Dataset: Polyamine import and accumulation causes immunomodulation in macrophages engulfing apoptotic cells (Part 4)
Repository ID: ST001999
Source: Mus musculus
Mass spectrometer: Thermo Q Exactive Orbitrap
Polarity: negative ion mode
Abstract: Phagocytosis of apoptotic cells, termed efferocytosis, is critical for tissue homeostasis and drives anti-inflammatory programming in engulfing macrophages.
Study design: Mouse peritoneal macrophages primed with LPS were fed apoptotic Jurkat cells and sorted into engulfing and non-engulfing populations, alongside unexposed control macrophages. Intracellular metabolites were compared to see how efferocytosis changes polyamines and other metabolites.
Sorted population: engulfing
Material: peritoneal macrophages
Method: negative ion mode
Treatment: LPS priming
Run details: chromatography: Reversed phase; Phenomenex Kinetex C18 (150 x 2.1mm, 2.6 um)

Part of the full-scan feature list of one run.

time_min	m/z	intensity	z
2.63	145.051	1.2e6	-
2.63	109.039	9.1e5	-
2.65	279.232	4.8e5	1
2.68	83.023	3.9e6	-
2.69	107.043	1.0e6	1
2.70	107.035	3.1e6	-
2.70	107.043	1.0e6	1
2.70	117.927	5.5e5	-
2.72	108.019	3.8e5	-
2.73	116.927	4.6e6	-
2.75	107.035	3.0e6	-
2.79	106.039	1.8e7	1
2.79	107.035	3.2e6	-
2.79	83.023	3.9e6	-
2.82	83.023	3.7e6	-
2.84	107.035	3.3e6	-
2.84	145.051	1.2e6	-
2.85	83.023	3.4e6	-
2.86	106.039	1.9e7	-
2.88	107.035	3.9e6	-
2.89	116.927	4.5e6	-
2.92	83.023	4.7e6	-
2.94	106.039	2.1e7	1
2.94	255.232	7.5e6	1
2.94	116.927	4.9e6	-
2.94	107.035	4.4e6	-
2.94	145.051	1.4e6	-
2.94	121.050	6.5e5	-
2.94	118.040	6.3e5	-
2.94	108.019	5.2e5	-
2.94	585.528	2.1e5	1
2.95	120.019	6.1e5	-
2.97	281.248	7.5e5	1
2.99	120.019	7.0e5	-
2.99	68.013	3.8e5	-
2.99	108.019	5.7e5	-
3.01	107.035	4.4e6	-
3.01	106.039	2.2e7	1
3.01	83.023	4.7e6	-
3.01	107.043	1.3e6	1
